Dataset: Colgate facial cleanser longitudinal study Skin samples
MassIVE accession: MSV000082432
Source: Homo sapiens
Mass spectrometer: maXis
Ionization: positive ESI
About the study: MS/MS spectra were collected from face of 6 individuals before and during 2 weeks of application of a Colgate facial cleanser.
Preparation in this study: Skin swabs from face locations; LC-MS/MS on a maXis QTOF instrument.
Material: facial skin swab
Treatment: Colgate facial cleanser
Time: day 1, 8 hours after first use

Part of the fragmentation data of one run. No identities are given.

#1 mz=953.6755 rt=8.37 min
mz 115.0727 intensity 2
mz 209.1206 intensity 2
mz 219.1563 intensity 2
mz 247.1570 intensity 2
mz 254.2993 intensity 2
mz 377.1941 intensity 2
mz 430.2334 intensity 2
mz 518.2917 intensity 2
mz 523.2719 intensity 2
mz 569.4286 intensity 2
mz 641.4332 intensity 2
mz 949.7231 intensity 2
mz 950.6382 intensity 2
mz 953.6757 intensity 100

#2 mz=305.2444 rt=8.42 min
mz 107.0668 intensity 11
mz 133.0846 intensity 10
mz 162.0648 intensity 10
mz 189.1604 intensity 5
mz 249.1501 intensity 13
mz 251.1851 intensity 11
mz 263.0712 intensity 10
mz 263.1235 intensity 5
mz 289.2761 intensity 4
mz 303.1908 intensity 18
mz 305.2429 intensity 100

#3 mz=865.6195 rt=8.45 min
mz 155.1148 intensity 20
mz 227.1287 intensity 22
mz 269.2371 intensity 27
mz 307.2003 intensity 15
mz 391.1343 intensity 15
mz 414.2483 intensity 16
mz 421.3312 intensity 22
mz 437.3529 intensity 15
mz 477.3710 intensity 16
mz 496.2990 intensity 16
mz 707.3784 intensity 14
mz 719.5010 intensity 18
mz 862.5515 intensity 15
mz 865.6179 intensity 100

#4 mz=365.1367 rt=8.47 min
mz 193.0773 intensity 6
mz 195.1258 intensity 8
mz 221.1257 intensity 9
mz 230.0549 intensity 5
mz 232.1424 intensity 6
mz 243.0962 intensity 9
mz 255.2029 intensity 4
mz 305.1245 intensity 9
mz 306.1358 intensity 8
mz 329.2130 intensity 6
mz 347.1747 intensity 5
mz 363.1867 intensity 18
mz 363.3212 intensity 5
mz 365.1388 intensity 100

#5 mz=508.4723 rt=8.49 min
mz 113.0572 intensity 13
mz 149.0662 intensity 16
mz 171.1364 intensity 11
mz 173.1558 intensity 11
mz 200.0116 intensity 13
mz 222.1546 intensity 13
mz 252.2294 intensity 24
mz 270.2390 intensity 21
mz 280.2564 intensity 83
mz 281.2653 intensity 20
mz 326.3008 intensity 14
mz 465.3962 intensity 14
mz 490.4685 intensity 31
mz 508.4661 intensity 100

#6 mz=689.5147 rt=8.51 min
mz 117.0927 intensity 2
mz 175.1255 intensity 2
mz 177.1065 intensity 2
mz 249.0962 intensity 2
mz 254.0956 intensity 2
mz 273.1627 intensity 2
mz 337.2060 intensity 2
mz 373.2241 intensity 2
mz 446.3170 intensity 2
mz 645.4486 intensity 2
mz 651.0855 intensity 2
mz 686.4954 intensity 2
mz 687.4890 intensity 5
mz 689.5058 intensity 100

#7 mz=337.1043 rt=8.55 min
mz 114.0871 intensity 67
mz 128.1010 intensity 31
mz 133.0878 intensity 36
mz 149.1279 intensity 34
mz 167.1198 intensity 50
mz 183.0347 intensity 48
mz 223.0887 intensity 44
mz 235.1139 intensity 36
mz 268.2759 intensity 37
mz 321.1399 intensity 50
mz 321.3199 intensity 100
mz 335.1548 intensity 82
mz 335.1857 intensity 90
mz 335.2589 intensity 39

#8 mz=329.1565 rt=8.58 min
mz 103.0406 intensity 91
mz 223.1682 intensity 88
mz 256.1247 intensity 93
mz 263.8924 intensity 76
mz 269.2495 intensity 98
mz 270.2838 intensity 64
mz 271.2769 intensity 90
mz 325.9004 intensity 97
mz 327.0662 intensity 88
mz 327.1252 intensity 21
mz 327.2561 intensity 100

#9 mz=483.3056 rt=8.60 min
mz 96.0521 intensity 5
mz 99.0436 intensity 5
mz 109.0965 intensity 5
mz 155.1041 intensity 4
mz 209.0806 intensity 7
mz 225.0871 intensity 4
mz 253.1467 intensity 5
mz 326.2531 intensity 5
mz 352.3275 intensity 5
mz 368.1675 intensity 5
mz 419.2531 intensity 6
mz 481.2557 intensity 4
mz 481.2769 intensity 4
mz 483.3098 intensity 100

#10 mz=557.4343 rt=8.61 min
mz 124.0949 intensity 17
mz 137.1184 intensity 13
mz 207.0824 intensity 13
mz 209.1509 intensity 12
mz 250.2572 intensity 12
mz 255.2334 intensity 17
mz 265.1685 intensity 13
mz 281.2702 intensity 12
mz 282.1464 intensity 12
mz 297.2364 intensity 12
mz 314.2738 intensity 11
mz 497.3479 intensity 14
mz 554.3814 intensity 15
mz 557.4322 intensity 100

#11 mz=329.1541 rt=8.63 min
mz 99.0429 intensity 15
mz 123.0457 intensity 11
mz 125.0489 intensity 17
mz 137.0555 intensity 12
mz 141.0909 intensity 12
mz 207.1281 intensity 11
mz 219.1744 intensity 12
mz 254.9909 intensity 10
mz 255.1287 intensity 9
mz 282.1486 intensity 14
mz 309.2051 intensity 11
mz 327.1855 intensity 14
mz 327.2461 intensity 18
mz 329.1580 intensity 100

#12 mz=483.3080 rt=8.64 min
mz 127.1446 intensity 5
mz 181.0833 intensity 11
mz 201.1470 intensity 5
mz 203.1082 intensity 6
mz 216.0827 intensity 4
mz 223.1706 intensity 3
mz 237.2264 intensity 3
mz 279.1613 intensity 5
mz 293.1321 intensity 3
mz 315.2010 intensity 3
mz 333.1707 intensity 3
mz 481.2485 intensity 5
mz 481.3733 intensity 3
mz 483.3076 intensity 100

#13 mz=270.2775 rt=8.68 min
mz 90.0570 intensity 21
mz 115.0779 intensity 28
mz 117.0943 intensity 25
mz 133.0983 intensity 15
mz 141.9822 intensity 7
mz 177.0872 intensity 22
mz 179.1013 intensity 20
mz 187.1027 intensity 17
mz 195.1355 intensity 14
mz 205.2010 intensity 20
mz 212.0966 intensity 14
mz 233.2242 intensity 5
mz 251.2016 intensity 15
mz 270.2751 intensity 100

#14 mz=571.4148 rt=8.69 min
mz 81.0323 intensity 29
mz 115.1129 intensity 62
mz 117.0911 intensity 66
mz 173.1530 intensity 100
mz 174.1582 intensity 18
mz 175.1364 intensity 19
mz 185.1356 intensity 11
mz 214.1592 intensity 13
mz 231.1945 intensity 10
mz 233.1736 intensity 15
mz 249.2095 intensity 11
mz 289.2363 intensity 24
mz 291.2182 intensity 15
mz 552.4973 intensity 12

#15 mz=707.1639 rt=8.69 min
mz 93.0701 intensity 12
mz 107.0820 intensity 13
mz 211.1409 intensity 11
mz 257.1856 intensity 11
mz 285.0101 intensity 11
mz 337.1096 intensity 17
mz 350.1908 intensity 11
mz 359.0465 intensity 12
mz 371.1018 intensity 23
mz 373.0997 intensity 13
mz 704.5291 intensity 12
mz 705.4703 intensity 34
mz 705.5192 intensity 18
mz 707.1650 intensity 100

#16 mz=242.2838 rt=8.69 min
mz 125.0864 intensity 9
mz 196.1662 intensity 9
mz 226.1826 intensity 11
mz 242.2804 intensity 100

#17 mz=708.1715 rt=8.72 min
mz 87.0426 intensity 26
mz 141.1677 intensity 23
mz 173.1160 intensity 28
mz 226.9263 intensity 23
mz 240.1653 intensity 23
mz 242.9528 intensity 24
mz 297.0444 intensity 29
mz 309.1315 intensity 23
mz 357.0697 intensity 46
mz 365.1477 intensity 24
mz 520.1478 intensity 24
mz 579.9874 intensity 32
mz 706.4904 intensity 32
mz 708.1740 intensity 100

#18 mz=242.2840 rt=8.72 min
mz 207.1316 intensity 2
mz 208.1400 intensity 7
mz 223.0765 intensity 7
mz 242.2816 intensity 100

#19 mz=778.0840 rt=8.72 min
mz 117.0907 intensity 29
mz 175.1325 intensity 48
mz 233.1752 intensity 25
mz 255.1569 intensity 20
mz 282.1898 intensity 9
mz 291.2129 intensity 12
mz 369.2574 intensity 9
mz 449.9614 intensity 14
mz 521.9564 intensity 10
mz 561.9664 intensity 15
mz 693.9888 intensity 100
mz 736.0367 intensity 34
mz 742.2101 intensity 9
mz 778.0884 intensity 31

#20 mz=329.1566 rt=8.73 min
mz 125.0952 intensity 22
mz 183.0618 intensity 27
mz 186.0789 intensity 17
mz 283.1537 intensity 33
mz 284.7383 intensity 12
mz 286.0457 intensity 5
mz 286.9876 intensity 18
mz 312.1972 intensity 26
mz 327.1442 intensity 14
mz 327.1909 intensity 25
mz 327.2342 intensity 22
mz 329.1558 intensity 100

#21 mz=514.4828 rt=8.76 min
mz 93.0691 intensity 24
mz 150.0549 intensity 25
mz 175.1328 intensity 23
mz 198.1021 intensity 25
mz 228.2311 intensity 23
mz 250.2493 intensity 38
mz 268.2651 intensity 26
mz 286.2730 intensity 48
mz 351.2648 intensity 21
mz 433.3689 intensity 21
mz 495.4661 intensity 21
mz 496.4822 intensity 46
mz 505.3085 intensity 20
mz 514.4764 intensity 100

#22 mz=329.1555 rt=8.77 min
mz 88.0724 intensity 25
mz 155.1406 intensity 18
mz 164.0743 intensity 16
mz 176.9865 intensity 15
mz 189.0564 intensity 16
mz 197.0771 intensity 16
mz 207.1408 intensity 16
mz 235.2554 intensity 21
mz 252.0943 intensity 34
mz 255.1260 intensity 33
mz 327.1421 intensity 43
mz 327.2466 intensity 19
mz 327.3474 intensity 31
mz 329.1551 intensity 100

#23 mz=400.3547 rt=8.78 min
mz 81.0677 intensity 73
mz 95.0824 intensity 100
mz 108.0792 intensity 67
mz 109.0981 intensity 61
mz 146.0407 intensity 88
mz 149.1289 intensity 65
mz 161.1320 intensity 59
mz 164.1540 intensity 58
mz 194.1510 intensity 95
mz 256.1279 intensity 72
mz 299.1642 intensity 96
mz 318.2787 intensity 91
mz 383.3622 intensity 57
mz 398.2869 intensity 77

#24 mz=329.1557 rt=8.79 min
mz 86.0577 intensity 19
mz 107.0826 intensity 13
mz 141.0968 intensity 21
mz 174.1270 intensity 16
mz 183.1089 intensity 20
mz 197.0764 intensity 11
mz 211.0921 intensity 16
mz 217.8917 intensity 19
mz 249.0018 intensity 10
mz 283.1500 intensity 21
mz 286.2753 intensity 12
mz 311.2925 intensity 13
mz 327.1332 intensity 11
mz 329.1566 intensity 100

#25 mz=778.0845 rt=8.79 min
mz 117.0899 intensity 26
mz 175.1378 intensity 25
mz 244.1733 intensity 26
mz 302.1327 intensity 19
mz 317.9469 intensity 19
mz 355.0819 intensity 18
mz 389.2530 intensity 31
mz 409.9435 intensity 18
mz 505.3363 intensity 19
mz 561.9872 intensity 26
mz 693.9934 intensity 100
mz 694.9923 intensity 20
mz 736.0469 intensity 41
mz 778.0829 intensity 78

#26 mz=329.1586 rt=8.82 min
mz 123.0451 intensity 9
mz 137.1317 intensity 6
mz 151.1154 intensity 8
mz 167.1353 intensity 10
mz 183.0678 intensity 10
mz 211.1179 intensity 10
mz 247.2300 intensity 6
mz 255.1187 intensity 8
mz 270.1960 intensity 10
mz 272.2517 intensity 10
mz 275.1596 intensity 9
mz 311.1895 intensity 7
mz 327.1740 intensity 7
mz 329.1539 intensity 100

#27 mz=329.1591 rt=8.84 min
mz 137.0565 intensity 16
mz 137.0954 intensity 16
mz 197.0855 intensity 22
mz 295.2275 intensity 19
mz 313.2418 intensity 10
mz 327.2063 intensity 5
mz 329.1581 intensity 100

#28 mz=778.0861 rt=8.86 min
mz 159.1336 intensity 6
mz 175.1329 intensity 7
mz 317.9399 intensity 11
mz 327.2064 intensity 6
mz 349.2014 intensity 7
mz 357.9700 intensity 7
mz 412.3723 intensity 6
mz 449.9675 intensity 8
mz 541.9722 intensity 11
mz 693.9935 intensity 100
mz 694.9960 intensity 25
mz 736.0408 intensity 23
mz 775.6009 intensity 10
mz 778.0823 intensity 33

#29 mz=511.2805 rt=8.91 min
mz 115.0754 intensity 26
mz 133.1036 intensity 24
mz 135.0994 intensity 19
mz 142.9391 intensity 100
mz 144.9400 intensity 31
mz 157.1260 intensity 18
mz 273.8049 intensity 18
mz 283.1702 intensity 23
mz 283.2866 intensity 19
mz 290.2523 intensity 21
mz 336.1939 intensity 19
mz 390.3775 intensity 18
mz 490.4712 intensity 23
mz 511.2856 intensity 48

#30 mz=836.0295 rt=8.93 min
mz 115.1094 intensity 9
mz 121.0679 intensity 10
mz 154.9921 intensity 10
mz 175.1306 intensity 11
mz 187.0429 intensity 11
mz 226.9132 intensity 11
mz 257.9379 intensity 9
mz 277.0230 intensity 9
mz 281.1293 intensity 12
mz 367.3338 intensity 11
mz 389.2500 intensity 10
mz 484.3496 intensity 9
mz 807.9934 intensity 25
mz 836.0395 intensity 100

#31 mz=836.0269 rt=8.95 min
mz 175.1315 intensity 22
mz 198.0813 intensity 13
mz 234.9647 intensity 15
mz 269.0002 intensity 16
mz 307.9522 intensity 13
mz 411.9459 intensity 19
mz 505.2666 intensity 13
mz 563.9697 intensity 34
mz 735.4269 intensity 14
mz 738.4988 intensity 14
mz 808.0016 intensity 41
mz 809.0322 intensity 13
mz 833.5687 intensity 14
mz 836.0375 intensity 100

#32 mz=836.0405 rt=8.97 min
mz 138.0651 intensity 24
mz 203.0958 intensity 21
mz 227.2063 intensity 35
mz 234.1935 intensity 24
mz 248.9071 intensity 21
mz 259.9515 intensity 27
mz 313.1729 intensity 29
mz 348.1256 intensity 22
mz 563.9555 intensity 21
mz 568.9361 intensity 24
mz 613.3364 intensity 21
mz 675.9626 intensity 37
mz 808.0120 intensity 100
mz 808.9981 intensity 28

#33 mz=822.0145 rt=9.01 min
mz 113.1330 intensity 20
mz 117.0903 intensity 100
mz 173.1530 intensity 26
mz 175.1338 intensity 56
mz 191.1781 intensity 15
mz 199.1656 intensity 20
mz 227.1996 intensity 23
mz 234.1796 intensity 18
mz 251.1824 intensity 17
mz 255.2363 intensity 34
mz 271.2269 intensity 16
mz 349.2604 intensity 16
mz 689.9966 intensity 19
mz 822.0139 intensity 84

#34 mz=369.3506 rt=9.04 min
mz 97.0689 intensity 13
mz 111.1131 intensity 13
mz 125.0937 intensity 15
mz 147.1187 intensity 13
mz 159.1173 intensity 16
mz 177.1658 intensity 11
mz 227.1824 intensity 12
mz 233.1682 intensity 13
mz 237.1081 intensity 11
mz 285.0071 intensity 11
mz 293.1792 intensity 17
mz 355.0665 intensity 22
mz 367.3354 intensity 46
mz 369.3475 intensity 100

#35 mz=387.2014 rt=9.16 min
mz 149.0434 intensity 34
mz 168.0625 intensity 27
mz 171.0971 intensity 38
mz 223.0640 intensity 18
mz 225.0410 intensity 21
mz 233.1508 intensity 25
mz 235.1275 intensity 29
mz 297.0821 intensity 14
mz 299.0551 intensity 18
mz 308.2674 intensity 24
mz 327.0766 intensity 17
mz 367.2099 intensity 30
mz 385.2514 intensity 22
mz 387.1965 intensity 100

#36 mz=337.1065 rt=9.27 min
mz 111.0809 intensity 18
mz 123.0393 intensity 28
mz 137.1004 intensity 21
mz 167.1503 intensity 19
mz 177.0826 intensity 19
mz 177.1223 intensity 16
mz 196.1264 intensity 16
mz 209.1872 intensity 19
mz 236.1770 intensity 18
mz 258.1913 intensity 23
mz 319.1837 intensity 18
mz 321.1417 intensity 16
mz 321.2276 intensity 16
mz 337.1042 intensity 100

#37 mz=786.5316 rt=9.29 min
mz 124.0861 intensity 100
mz 151.1539 intensity 6
mz 157.1217 intensity 6
mz 159.1371 intensity 6
mz 233.1702 intensity 9
mz 439.1974 intensity 16
mz 440.1971 intensity 7
mz 551.3154 intensity 15
mz 607.3787 intensity 14
mz 608.3929 intensity 11
mz 663.4562 intensity 41
mz 664.4532 intensity 16
mz 665.4472 intensity 6
mz 786.5336 intensity 8

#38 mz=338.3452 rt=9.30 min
mz 97.0057 intensity 53
mz 113.0576 intensity 41
mz 135.1250 intensity 50
mz 141.0559 intensity 33
mz 178.1697 intensity 38
mz 183.0958 intensity 28
mz 195.1199 intensity 43
mz 209.1693 intensity 18
mz 254.2457 intensity 38
mz 321.2726 intensity 37
mz 338.3402 intensity 100

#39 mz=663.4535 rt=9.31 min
mz 251.0544 intensity 4
mz 327.0810 intensity 14
mz 328.0928 intensity 6
mz 383.1446 intensity 22
mz 384.1454 intensity 5
mz 439.2105 intensity 22
mz 440.2161 intensity 4
mz 495.2704 intensity 27
mz 496.2773 intensity 13
mz 551.3331 intensity 21
mz 552.3463 intensity 8
mz 607.3952 intensity 31
mz 608.4026 intensity 10
mz 663.4612 intensity 100

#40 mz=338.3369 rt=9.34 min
mz 114.0902 intensity 73
mz 123.1166 intensity 62
mz 124.0859 intensity 100
mz 160.1159 intensity 71
mz 175.0705 intensity 59
mz 177.1638 intensity 73
mz 191.1226 intensity 76
mz 280.1647 intensity 71
mz 282.2716 intensity 78
mz 303.2921 intensity 85
mz 319.1579 intensity 65
mz 319.2226 intensity 65
mz 321.2329 intensity 96
mz 321.2734 intensity 72

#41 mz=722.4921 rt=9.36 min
mz 327.0688 intensity 17
mz 383.1213 intensity 11
mz 439.1858 intensity 17
mz 495.2408 intensity 20
mz 495.2823 intensity 28
mz 496.2448 intensity 15
mz 551.3402 intensity 26
mz 607.3907 intensity 16
mz 608.4165 intensity 14
mz 663.4271 intensity 100
mz 663.4677 intensity 92
mz 664.4283 intensity 43
mz 664.4619 intensity 41
mz 665.4861 intensity 12

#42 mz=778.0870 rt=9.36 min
mz 87.0403 intensity 7
mz 215.1711 intensity 8
mz 317.9331 intensity 9
mz 327.9773 intensity 7
mz 429.9500 intensity 10
mz 449.9467 intensity 11
mz 469.9627 intensity 9
mz 471.4408 intensity 7
mz 561.9677 intensity 20
mz 665.4556 intensity 7
mz 693.9854 intensity 100
mz 694.9963 intensity 18
mz 695.9839 intensity 9
mz 736.0359 intensity 22

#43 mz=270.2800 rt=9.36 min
mz 123.0839 intensity 100
mz 167.1401 intensity 57
mz 169.1166 intensity 28
mz 175.0756 intensity 88
mz 179.1027 intensity 49
mz 190.1630 intensity 64
mz 193.1171 intensity 51
mz 213.1367 intensity 77
mz 225.1123 intensity 64
mz 254.1392 intensity 42

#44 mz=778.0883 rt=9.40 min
mz 175.1295 intensity 9
mz 225.1146 intensity 9
mz 227.2030 intensity 11
mz 274.9744 intensity 7
mz 449.9457 intensity 16
mz 469.9547 intensity 9
mz 541.9540 intensity 10
mz 561.9553 intensity 11
mz 561.9886 intensity 7
mz 693.9911 intensity 100
mz 694.9901 intensity 24
mz 736.0370 intensity 79
mz 737.0450 intensity 13
mz 778.0804 intensity 79

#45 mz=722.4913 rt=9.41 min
mz 251.0494 intensity 18
mz 297.2720 intensity 18
mz 327.0740 intensity 20
mz 383.1370 intensity 47
mz 439.2075 intensity 50
mz 440.2084 intensity 33
mz 495.2607 intensity 73
mz 496.2614 intensity 32
mz 551.3282 intensity 64
mz 552.3312 intensity 22
mz 607.3916 intensity 53
mz 608.3915 intensity 25
mz 663.4534 intensity 100
mz 664.4506 intensity 42

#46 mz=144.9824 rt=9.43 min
mz 121.9673 intensity 100
mz 123.9647 intensity 23
mz 132.9619 intensity 14

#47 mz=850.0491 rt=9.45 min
mz 117.0917 intensity 3
mz 431.9371 intensity 3
mz 543.9592 intensity 4
mz 675.9682 intensity 9
mz 807.9943 intensity 100
mz 808.9865 intensity 14
mz 850.0399 intensity 44

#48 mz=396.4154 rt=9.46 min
mz 95.0849 intensity 76
mz 171.1350 intensity 52
mz 175.0498 intensity 76
mz 183.1581 intensity 48
mz 185.0732 intensity 55
mz 217.2153 intensity 100
mz 242.2787 intensity 82
mz 281.0957 intensity 45
mz 284.2955 intensity 79
mz 299.1476 intensity 62
mz 349.3064 intensity 80
mz 377.2208 intensity 53
mz 381.2215 intensity 70
mz 394.2214 intensity 77

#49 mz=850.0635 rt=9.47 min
mz 117.0958 intensity 9
mz 173.1510 intensity 4
mz 203.1270 intensity 5
mz 233.1875 intensity 4
mz 245.9541 intensity 5
mz 299.9519 intensity 4
mz 337.9512 intensity 4
mz 656.0074 intensity 4
mz 675.9790 intensity 11
mz 808.0047 intensity 98
mz 808.0338 intensity 100
mz 808.9988 intensity 17
mz 809.0491 intensity 19
mz 810.0337 intensity 9

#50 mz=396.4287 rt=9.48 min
mz 119.0861 intensity 62
mz 124.0934 intensity 71
mz 161.1010 intensity 71
mz 179.1085 intensity 90
mz 183.1170 intensity 87
mz 199.0746 intensity 100
mz 209.1120 intensity 81
mz 225.0976 intensity 79
mz 231.0812 intensity 83
mz 250.0690 intensity 49
mz 256.1320 intensity 59
mz 288.2787 intensity 81
mz 299.1589 intensity 78
mz 394.3348 intensity 78

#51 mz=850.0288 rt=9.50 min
mz 203.1288 intensity 7
mz 233.1833 intensity 7
mz 246.9348 intensity 5
mz 359.9501 intensity 7
mz 563.9853 intensity 5
mz 564.0062 intensity 5
mz 675.9448 intensity 12
mz 676.0058 intensity 10
mz 676.0450 intensity 12
mz 807.9335 intensity 70
mz 808.0114 intensity 100
mz 808.9341 intensity 13
mz 809.0137 intensity 14
mz 809.0732 intensity 11

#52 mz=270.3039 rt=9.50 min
mz 123.0871 intensity 90
mz 137.0787 intensity 69
mz 149.1249 intensity 74
mz 157.0587 intensity 74
mz 195.1096 intensity 73
mz 210.1965 intensity 45
mz 211.1735 intensity 70
mz 214.1610 intensity 61
mz 217.1158 intensity 79
mz 235.1399 intensity 100
mz 251.1364 intensity 58
mz 251.1779 intensity 36
mz 251.2321 intensity 39
mz 253.1452 intensity 44

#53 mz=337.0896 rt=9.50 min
mz 83.0843 intensity 26
mz 107.0936 intensity 27
mz 111.1207 intensity 24
mz 123.1176 intensity 29
mz 163.1046 intensity 29
mz 193.0924 intensity 24
mz 195.1371 intensity 27
mz 249.1810 intensity 30
mz 253.1323 intensity 19
mz 269.1284 intensity 22
mz 291.1813 intensity 20
mz 304.3420 intensity 19
mz 335.2774 intensity 27
mz 337.0885 intensity 100

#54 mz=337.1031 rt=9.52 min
mz 101.0611 intensity 26
mz 125.1337 intensity 25
mz 135.1171 intensity 17
mz 168.1485 intensity 16
mz 175.1138 intensity 18
mz 278.1606 intensity 19
mz 321.1443 intensity 19
mz 321.2512 intensity 21
mz 321.3221 intensity 15
mz 334.2640 intensity 7
mz 335.1923 intensity 14
mz 335.2804 intensity 23
mz 335.3131 intensity 15
mz 337.1001 intensity 100

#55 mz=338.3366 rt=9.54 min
mz 98.0963 intensity 75
mz 100.0879 intensity 75
mz 193.0490 intensity 87
mz 193.1999 intensity 89
mz 245.1916 intensity 94
mz 263.2047 intensity 38
mz 279.1220 intensity 37
mz 321.1929 intensity 76
mz 321.3075 intensity 100
mz 336.1528 intensity 93
mz 336.3548 intensity 54

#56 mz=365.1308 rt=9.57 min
mz 87.0474 intensity 85
mz 97.1005 intensity 85
mz 124.0891 intensity 56
mz 127.0706 intensity 74
mz 193.1548 intensity 100
mz 223.1698 intensity 56
mz 231.1378 intensity 62
mz 233.0009 intensity 72
mz 243.1776 intensity 50
mz 249.1550 intensity 81
mz 255.0587 intensity 80
mz 335.2856 intensity 57
mz 345.2082 intensity 50
mz 363.1674 intensity 41

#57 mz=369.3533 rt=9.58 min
mz 95.0885 intensity 25
mz 145.0988 intensity 20
mz 147.1201 intensity 24
mz 161.1313 intensity 91
mz 163.1461 intensity 30
mz 165.1343 intensity 22
mz 169.1240 intensity 20
mz 177.0939 intensity 20
mz 280.1171 intensity 23
mz 288.2844 intensity 22
mz 290.2584 intensity 21
mz 309.2425 intensity 20
mz 313.3008 intensity 22
mz 369.3552 intensity 100

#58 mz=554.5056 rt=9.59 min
mz 224.2295 intensity 9
mz 228.9155 intensity 9
mz 252.2724 intensity 47
mz 262.2404 intensity 8
mz 264.2693 intensity 100
mz 265.2617 intensity 21
mz 282.2825 intensity 21
mz 506.4933 intensity 10
mz 518.5069 intensity 9
mz 534.4640 intensity 8
mz 535.5558 intensity 8
mz 536.5048 intensity 62
mz 537.4903 intensity 28
mz 538.5013 intensity 11

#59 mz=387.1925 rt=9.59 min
mz 97.0712 intensity 12
mz 125.0849 intensity 12
mz 139.0148 intensity 15
mz 139.1132 intensity 17
mz 171.1045 intensity 14
mz 209.0072 intensity 13
mz 215.1421 intensity 16
mz 223.0625 intensity 14
mz 262.0816 intensity 17
mz 287.2301 intensity 12
mz 297.1560 intensity 17
mz 354.1938 intensity 11
mz 385.2246 intensity 25
mz 387.1970 intensity 100

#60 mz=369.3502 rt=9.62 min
mz 93.0668 intensity 29
mz 95.0828 intensity 34
mz 109.1000 intensity 62
mz 135.1143 intensity 97
mz 161.1300 intensity 100
mz 175.1459 intensity 82
mz 211.1382 intensity 34
mz 217.1912 intensity 36
mz 229.1951 intensity 41
mz 233.2364 intensity 30
mz 257.2240 intensity 86
mz 287.2682 intensity 32
mz 355.0513 intensity 34
mz 367.3029 intensity 31

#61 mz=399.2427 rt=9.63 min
mz 105.0340 intensity 36
mz 109.1034 intensity 44
mz 137.0519 intensity 50
mz 169.0289 intensity 34
mz 197.0798 intensity 57
mz 199.0634 intensity 66
mz 199.0822 intensity 39
mz 243.1796 intensity 36
mz 252.0617 intensity 32
mz 265.2423 intensity 33
mz 271.1124 intensity 37
mz 299.1587 intensity 100
mz 323.1973 intensity 37
mz 337.1131 intensity 48

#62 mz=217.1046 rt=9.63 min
mz 139.1136 intensity 12
mz 176.0603 intensity 23
mz 176.9426 intensity 17
mz 191.1108 intensity 23
mz 199.1049 intensity 5
mz 217.1017 intensity 100

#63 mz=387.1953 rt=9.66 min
mz 122.1019 intensity 44
mz 193.1069 intensity 29
mz 223.0742 intensity 26
mz 224.1544 intensity 18
mz 235.1869 intensity 44
mz 253.0998 intensity 20
mz 299.0495 intensity 44
mz 309.2012 intensity 49
mz 311.2303 intensity 38
mz 340.1462 intensity 39
mz 351.2540 intensity 37
mz 369.1519 intensity 26
mz 385.2416 intensity 100
mz 385.3158 intensity 34

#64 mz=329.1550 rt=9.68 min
mz 109.0703 intensity 23
mz 109.0999 intensity 22
mz 135.0769 intensity 23
mz 183.0996 intensity 15
mz 187.1054 intensity 24
mz 201.2451 intensity 7
mz 282.9006 intensity 34
mz 291.2387 intensity 12
mz 295.1982 intensity 22
mz 311.2789 intensity 22
mz 327.1442 intensity 8
mz 327.1834 intensity 13
mz 327.3008 intensity 17
mz 329.1508 intensity 100

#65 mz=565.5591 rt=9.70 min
mz 281.2919 intensity 54
mz 282.2806 intensity 90
mz 299.3157 intensity 12
mz 309.3176 intensity 26
mz 310.3130 intensity 90
mz 311.2858 intensity 10
mz 311.3129 intensity 13
mz 327.3391 intensity 24
mz 337.3577 intensity 8
mz 363.3508 intensity 9
mz 415.0242 intensity 9
mz 563.4747 intensity 12
mz 563.5018 intensity 10
mz 565.5599 intensity 100

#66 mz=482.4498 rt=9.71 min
mz 101.0513 intensity 4
mz 183.1699 intensity 3
mz 226.2123 intensity 100
mz 227.2181 intensity 13
mz 241.1581 intensity 4
mz 244.2253 intensity 38
mz 245.2311 intensity 12
mz 254.2499 intensity 19
mz 272.2543 intensity 14
mz 282.2767 intensity 11
mz 283.2798 intensity 4
mz 300.2827 intensity 5
mz 480.5161 intensity 5
mz 482.4441 intensity 12

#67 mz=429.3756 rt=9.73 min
mz 101.0596 intensity 12
mz 109.0800 intensity 13
mz 123.0806 intensity 13
mz 127.0741 intensity 13
mz 147.0637 intensity 14
mz 165.0919 intensity 84
mz 177.0889 intensity 12
mz 197.1217 intensity 12
mz 219.2093 intensity 13
mz 367.3365 intensity 14
mz 414.3306 intensity 13
mz 427.2250 intensity 12
mz 427.3106 intensity 27
mz 429.3806 intensity 100

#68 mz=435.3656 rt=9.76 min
mz 98.9833 intensity 100
mz 118.0948 intensity 15
mz 171.0808 intensity 7
mz 197.1116 intensity 11
mz 237.0694 intensity 9
mz 239.0300 intensity 9
mz 269.1926 intensity 10
mz 280.1568 intensity 11
mz 349.1850 intensity 10
mz 416.3050 intensity 3

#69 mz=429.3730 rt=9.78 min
mz 95.0887 intensity 100
mz 124.0931 intensity 78
mz 163.0756 intensity 60
mz 165.0916 intensity 99
mz 197.1110 intensity 39
mz 205.1150 intensity 58
mz 219.1331 intensity 50
mz 228.0827 intensity 44
mz 253.1086 intensity 34
mz 296.1698 intensity 39
mz 339.1528 intensity 31
mz 396.2187 intensity 46
mz 427.2326 intensity 55
mz 427.3016 intensity 45

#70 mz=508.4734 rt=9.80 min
mz 82.9938 intensity 12
mz 183.1712 intensity 12
mz 226.2117 intensity 100
mz 227.2123 intensity 48
mz 244.2198 intensity 67
mz 254.2475 intensity 78
mz 265.2012 intensity 13
mz 271.2629 intensity 14
mz 272.2609 intensity 22
mz 282.2797 intensity 18
mz 283.2764 intensity 29
mz 309.2825 intensity 15
mz 309.3277 intensity 17
mz 508.4667 intensity 55

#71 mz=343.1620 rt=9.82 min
mz 105.0346 intensity 39
mz 147.0604 intensity 20
mz 147.1106 intensity 19
mz 163.0786 intensity 100
mz 164.0773 intensity 71
mz 170.1135 intensity 24
mz 179.0612 intensity 21
mz 183.1373 intensity 25
mz 197.0814 intensity 32
mz 212.1415 intensity 38
mz 266.2474 intensity 28
mz 287.0754 intensity 22
mz 341.1559 intensity 19
mz 341.2190 intensity 34

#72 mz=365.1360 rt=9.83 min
mz 147.1194 intensity 9
mz 193.0789 intensity 8
mz 203.0293 intensity 7
mz 259.1299 intensity 5
mz 266.1041 intensity 7
mz 280.9742 intensity 6
mz 307.1311 intensity 4
mz 309.1748 intensity 6
mz 348.2575 intensity 7
mz 363.0766 intensity 7
mz 363.1753 intensity 14
mz 363.2056 intensity 18
mz 363.2548 intensity 4
mz 365.1319 intensity 100

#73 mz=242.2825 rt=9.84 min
mz 165.1074 intensity 25
mz 242.2856 intensity 100

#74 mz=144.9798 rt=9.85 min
mz 86.0555 intensity 6
mz 103.9511 intensity 8
mz 121.9676 intensity 90
mz 122.9688 intensity 7
mz 128.0667 intensity 8
mz 131.9675 intensity 21
mz 144.9812 intensity 100

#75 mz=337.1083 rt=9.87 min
mz 139.0761 intensity 37
mz 160.0770 intensity 69
mz 169.9942 intensity 60
mz 233.1737 intensity 75
mz 278.1087 intensity 36
mz 292.1211 intensity 66
mz 303.2996 intensity 60
mz 321.3265 intensity 78
mz 335.0947 intensity 35
mz 335.1684 intensity 96
mz 335.2115 intensity 100

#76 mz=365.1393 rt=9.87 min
mz 123.0455 intensity 57
mz 123.0782 intensity 82
mz 156.0954 intensity 54
mz 203.1093 intensity 52
mz 253.1269 intensity 52
mz 266.1114 intensity 71
mz 271.1867 intensity 100
mz 273.0626 intensity 66
mz 305.1151 intensity 47
mz 305.1362 intensity 61
mz 306.1762 intensity 79
mz 309.1607 intensity 47
mz 338.3874 intensity 53
mz 363.1447 intensity 47

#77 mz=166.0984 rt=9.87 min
mz 123.0695 intensity 8
mz 124.0863 intensity 39
mz 125.0601 intensity 10
mz 125.0921 intensity 9
mz 166.0994 intensity 100

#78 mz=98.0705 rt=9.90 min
mz 97.0766 intensity 25
mz 98.0704 intensity 100

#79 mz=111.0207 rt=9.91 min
mz 92.9322 intensity 100

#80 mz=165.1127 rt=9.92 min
mz 107.0593 intensity 45
mz 124.0903 intensity 71
mz 125.0837 intensity 34
mz 148.0947 intensity 100

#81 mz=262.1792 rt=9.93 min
mz 179.0076 intensity 62
mz 179.0947 intensity 66
mz 181.0074 intensity 40
mz 189.0870 intensity 100
mz 199.9281 intensity 72
mz 216.0141 intensity 21
mz 222.0120 intensity 32
mz 245.1546 intensity 61

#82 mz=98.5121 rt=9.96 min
mz 77.9070 intensity 32
mz 87.0034 intensity 100
mz 88.9613 intensity 37
mz 90.9468 intensity 84
mz 96.9991 intensity 41

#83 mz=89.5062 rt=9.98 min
mz 77.9976 intensity 25
mz 82.9971 intensity 16
mz 87.0060 intensity 100
mz 87.9928 intensity 4

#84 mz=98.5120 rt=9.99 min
mz 87.0027 intensity 100
mz 90.9484 intensity 29
